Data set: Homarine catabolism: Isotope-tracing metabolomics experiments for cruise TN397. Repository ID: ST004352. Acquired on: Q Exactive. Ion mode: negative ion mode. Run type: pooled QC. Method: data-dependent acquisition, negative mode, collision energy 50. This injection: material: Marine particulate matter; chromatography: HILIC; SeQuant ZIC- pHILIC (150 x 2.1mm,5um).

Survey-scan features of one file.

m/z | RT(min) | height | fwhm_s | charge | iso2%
61.0011 | 9.58 | 8.8e4 | 1 | - | -
134.8641 | 9.59 | 1.6e5 | 111 | - | -
121.0509 | 9.59 | 9.1e4 | 26 | - | -
94.9239 | 9.63 | 2.8e5 | 8 | - | -
109.0396 | 9.63 | 2.1e5 | 1 | - | -
74.9390 | 9.65 | 2.4e5 | 4 | - | -
132.8669 | 9.65 | 2.4e5 | 58 | - | -
95.9790 | 9.65 | 2.2e5 | 31 | - | -
89.9685 | 9.65 | 2.1e5 | 16 | - | -
109.0396 | 9.67 | 2.3e5 | 18 | - | -
89.9685 | 9.68 | 2.3e5 | 1 | - | -
61.0166 | 9.68 | 1.9e5 | 3 | - | -
114.9352 | 9.69 | 1.1e5 | 10 | - | -
137.9396 | 9.70 | 1.3e5 | 22 | - | -
89.9685 | 9.73 | 2.4e5 | 3 | - | -
61.0173 | 9.73 | 1.4e5 | 2 | - | -
74.9390 | 9.74 | 2.9e5 | 5 | - | -
94.9239 | 9.76 | 2.8e5 | 21 | - | -
110.9249 | 9.76 | 1.9e5 | 14 | - | -
74.9390 | 9.76 | 2.7e5 | 1 | - | -
244.0827 | 9.78 | 3.5e5 | 12 | - | -
132.0557 | 9.79 | 2.1e5 | 22 | - | -
107.0433 | 9.79 | 1.4e5 | 18 | - | -
122.0349 | 9.79 | 9.1e4 | 11 | - | -
114.9352 | 9.82 | 1.1e5 | 8 | - | -
116.0029 | 9.82 | 7.4e4 | 23 | - | -
61.0166 | 9.85 | 1.3e5 | 2 | - | -
112.9220 | 9.88 | 1.5e5 | 50 | - | -
61.0174 | 9.89 | 9.9e4 | 2 | - | -
106.9216 | 9.90 | 8.5e4 | 22 | - | -
91.0290 | 9.93 | 2.0e5 | 17 | - | -
61.0166 | 9.94 | 2.1e5 | 2 | 1 | -
61.0173 | 9.96 | 2.4e5 | 2 | 1 | -
120.0557 | 9.97 | 1.5e5 | 6 | - | -
78.9177 | 9.97 | 1.8e5 | 5 | - | -
450.1402 | 9.97 | 8.6e4 | 13 | 1 | -
162.0956 | 9.97 | 2.4e5 | 11 | - | -
61.0007 | 9.99 | 7.9e4 | 9 | - | -
114.9352 | 10.01 | 1.2e5 | 7 | - | -
90.0086 | 10.01 | 8.8e4 | 27 | - | -
155.0107 | 10.04 | 7.4e4 | 11 | - | -
114.9352 | 10.05 | 1.2e5 | 2 | - | -
80.9157 | 10.06 | 2.0e5 | 10 | - | -
78.9177 | 10.06 | 1.6e5 | 3 | - | -
61.0166 | 10.07 | 1.4e5 | 2 | - | -
141.0660 | 10.07 | 7.2e4 | 9 | - | -
289.0699 | 10.07 | 2.1e5 | 11 | 1 | -
91.0290 | 10.08 | 1.8e5 | 3 | - | -
122.0349 | 10.08 | 7.4e4 | 3 | - | -
132.0557 | 10.10 | 1.6e5 | 2 | - | -
78.9177 | 10.10 | 1.5e5 | 3 | - | -
109.0396 | 10.12 | 2.2e5 | 14 | - | -
91.0290 | 10.12 | 2.0e5 | 3 | - | -
167.0125 | 10.13 | 1.9e5 | 23 | - | -
114.9352 | 10.14 | 1.2e5 | 8 | - | -
78.9177 | 10.15 | 1.3e5 | 2 | - | -
94.9239 | 10.16 | 2.8e5 | 8 | - | -
92.0243 | 10.16 | 2.4e5 | 47 | - | -
61.0166 | 10.16 | 1.5e5 | 2 | - | -
91.0290 | 10.19 | 2.0e5 | 6 | - | -
107.0433 | 10.19 | 1.5e5 | 15 | - | -
130.0401 | 10.19 | 1.3e5 | 30 | - | -
90.0086 | 10.19 | 1.0e5 | 6 | - | -
93.0083 | 10.19 | 9.8e4 | 3 | - | -
122.0349 | 10.19 | 9.8e4 | 4 | - | -
108.9187 | 10.20 | 1.1e5 | 28 | - | -
78.9177 | 10.20 | 1.2e5 | 19 | - | -
61.0166 | 10.20 | 1.1e5 | 2 | - | -
94.9239 | 10.21 | 2.5e5 | 2 | - | -
112.9220 | 10.23 | 1.8e5 | 18 | - | -
123.9483 | 10.23 | 2.0e5 | 29 | - | -
91.9656 | 10.23 | 7.6e4 | 10 | - | -
106.9216 | 10.24 | 1.2e5 | 18 | - | -
94.9239 | 10.26 | 2.8e5 | 2 | - | -
114.9352 | 10.26 | 1.4e5 | 7 | - | -
91.0290 | 10.26 | 1.6e5 | 2 | - | -
94.9239 | 10.28 | 2.9e5 | 3 | - | -
123.9483 | 10.28 | 2.1e5 | 3 | - | -
112.9220 | 10.28 | 1.8e5 | 6 | - | -
132.8669 | 10.30 | 1.4e5 | 8 | - | -
61.0173 | 10.30 | 1.1e5 | 4 | - | -
91.0290 | 10.31 | 1.8e5 | 6 | - | -
106.9216 | 10.33 | 1.3e5 | 6 | - | -
91.9656 | 10.33 | 8.3e4 | 8 | - | -
94.9239 | 10.34 | 2.6e5 | 9 | - | -
112.9982 | 10.34 | 1.0e5 | 95 | - | -
123.9010 | 10.34 | 1.3e5 | 30 | - | -
114.9352 | 10.35 | 1.3e5 | 8 | - | -
61.0166 | 10.36 | 1.4e5 | 7 | - | -
61.0166 | 10.38 | 9.7e4 | 1 | - | -
92.0243 | 10.39 | 2.0e5 | 4 | - | -
61.0166 | 10.42 | 1.0e5 | 2 | - | -
130.9563 | 10.42 | 1.5e5 | 74 | - | -
91.0290 | 10.43 | 2.0e5 | 4 | - | -
106.9216 | 10.44 | 1.5e5 | 10 | - | -
132.8669 | 10.45 | 1.3e5 | 8 | - | -
61.0168 | 10.46 | 1.4e5 | 2 | - | -
92.0243 | 10.47 | 2.3e5 | 12 | - | -
91.0290 | 10.47 | 1.8e5 | 18 | - | -
116.9334 | 10.50 | 7.2e4 | 27 | - | -
354.9862 | 10.50 | 7.1e4 | 19 | - | -
167.0203 | 10.51 | 1.5e5 | 12 | - | -
112.9982 | 10.51 | 1.1e5 | 79 | - | -
106.9216 | 10.51 | 1.5e5 | 1 | - | -
114.9352 | 10.51 | 1.3e5 | 16 | - | -
91.9656 | 10.51 | 9.8e4 | 8 | - | -
94.9239 | 10.52 | 2.6e5 | 6 | - | -
123.9010 | 10.52 | 1.2e5 | 14 | - | -
464.9866 | 10.52 | 8.5e4 | 21 | 1 | -
61.0174 | 10.52 | 1.0e5 | 1 | - | -
130.9563 | 10.56 | 1.5e5 | 4 | - | -
160.0607 | 10.57 | 9.9e4 | 9 | - | -
116.0029 | 10.57 | 9.4e4 | 53 | - | -
145.0689 | 10.57 | 1.5e5 | 9 | - | -
119.0895 | 10.58 | 8.4e4 | 8 | 1 | -
106.9216 | 10.59 | 1.5e5 | 10 | - | -
131.8890 | 10.59 | 1.0e5 | 28 | - | -
127.9424 | 10.61 | 8.4e4 | 44 | - | -
197.9727 | 10.61 | 2.9e5 | 29 | - | -
123.9483 | 10.62 | 2.6e5 | 18 | - | -
125.9453 | 10.62 | 2.5e5 | 47 | - | -
61.0167 | 10.62 | 1.1e5 | 3 | - | -
329.4831 | 10.63 | 1.1e5 | 20 | - | -
462.9899 | 10.63 | 1.1e5 | 33 | - | -
356.9832 | 10.63 | 7.4e4 | 24 | - | -
108.9187 | 10.63 | 1.5e5 | 32 | - | -
91.9656 | 10.64 | 1.0e5 | 12 | - | -
301.9828 | 10.64 | 9.7e4 | 32 | - | -
193.9786 | 10.65 | 4.2e5 | 31 | - | -
460.9928 | 10.65 | 8.0e4 | 32 | - | -
132.0557 | 10.66 | 1.9e5 | 9 | - | -
122.0349 | 10.66 | 9.7e4 | 28 | - | -
303.9799 | 10.66 | 7.8e4 | 28 | - | -
144.9690 | 10.67 | 2.9e5 | 37 | - | -
123.9483 | 10.67 | 2.5e5 | 5 | - | -
330.4816 | 10.67 | 9.9e4 | 20 | - | -
328.4845 | 10.67 | 1.1e5 | 19 | - | -
61.0171 | 10.68 | 8.5e4 | 3 | - | -
174.0765 | 10.69 | 2.0e5 | 8 | 1 | -
146.8659 | 10.70 | 1.3e5 | 53 | - | -
92.9269 | 10.73 | 4.3e5 | 119 | - | -
61.0171 | 10.73 | 1.6e5 | 1 | - | -
144.8688 | 10.74 | 1.4e5 | 54 | - | -
110.9249 | 10.76 | 4.5e5 | 34 | - | -
94.9239 | 10.76 | 2.9e5 | 15 | - | -
291.0668 | 10.77 | 2.1e5 | 12 | - | -
112.9220 | 10.77 | 3.2e5 | 28 | 1 | -
118.0499 | 10.77 | 1.6e5 | 10 | - | -
126.9025 | 10.78 | 1.2e5 | 11 | - | -
128.8996 | 10.78 | 8.2e4 | 9 | - | -
96.9180 | 10.78 | 9.5e4 | 3 | - | -
126.0021 | 10.78 | 8.4e4 | 5 | - | -
107.0240 | 10.79 | 8.7e4 | 27 | - | -
61.0166 | 10.79 | 3.7e5 | 2 | 1 | -
122.0349 | 10.79 | 9.0e4 | 8 | - | -
97.0183 | 10.79 | 8.9e4 | 3 | - | -
114.9193 | 10.79 | 7.8e4 | 19 | - | -
92.9588 | 10.80 | 1.7e5 | 4 | - | -
61.0174 | 10.81 | 2.1e5 | 3 | 1 | -
98.9727 | 10.81 | 1.0e5 | 21 | - | -
122.0348 | 10.82 | 8.9e4 | 1 | - | -
94.9239 | 10.82 | 2.8e5 | 2 | - | -
132.8668 | 10.82 | 2.1e5 | 11 | - | -
134.8641 | 10.82 | 1.3e5 | 13 | - | -
290.0732 | 10.82 | 7.9e4 | 11 | 1 | -
99.0188 | 10.82 | 7.1e4 | 4 | - | -
134.8826 | 10.82 | 1.5e5 | 5 | - | -
126.0021 | 10.83 | 1.4e5 | 8 | - | -
217.0481 | 10.84 | 2.2e5 | 8 | - | -
61.0174 | 10.84 | 1.9e5 | 3 | - | -
80.9640 | 10.84 | 1.5e5 | 5 | - | -
219.9269 | 10.84 | 1.1e5 | 3 | - | -
259.9362 | 10.84 | 9.8e4 | 6 | - | -
219.0453 | 10.84 | 8.0e4 | 6 | - | -
92.9588 | 10.84 | 2.4e5 | 4 | 1 | 38
245.0433 | 10.84 | 1.2e5 | 6 | - | -
217.9298 | 10.84 | 1.1e5 | 3 | - | -
122.0348 | 10.84 | 9.9e4 | 1 | - | -
155.9103 | 10.85 | 5.0e5 | 3 | 1 | 76
136.8906 | 10.85 | 8.3e4 | 10 | - | -
82.0399 | 10.85 | 2.2e5 | 3 | - | -
159.9046 | 10.85 | 9.9e4 | 3 | - | -
134.8936 | 10.86 | 2.3e5 | 11 | - | -
253.0929 | 10.86 | 1.4e5 | 9 | - | -
171.8308 | 10.86 | 1.1e5 | 7 | - | -
182.9294 | 10.86 | 1.0e5 | 3 | 1 | -
108.9364 | 10.86 | 8.2e4 | 7 | - | -
128.0315 | 10.86 | 4.5e5 | 12 | - | -
91.0290 | 10.86 | 3.4e5 | 4 | - | -
169.8332 | 10.86 | 1.7e5 | 9 | - | -
120.0556 | 10.86 | 1.6e5 | 5 | - | -
122.0349 | 10.86 | 1.3e5 | 3 | - | -
209.9338 | 10.86 | 7.5e4 | 10 | - | -
111.0189 | 10.86 | 7.1e4 | 13 | - | -
79.9561 | 10.87 | 9.1e4 | 10 | - | -
210.9313 | 10.87 | 2.7e5 | 10 | - | -
61.0008 | 10.87 | 1.9e5 | 4 | - | -
76.9688 | 10.87 | 3.8e5 | 5 | - | -
99.0187 | 10.87 | 9.2e4 | 3 | - | -
167.8359 | 10.88 | 1.4e5 | 8 | - | -
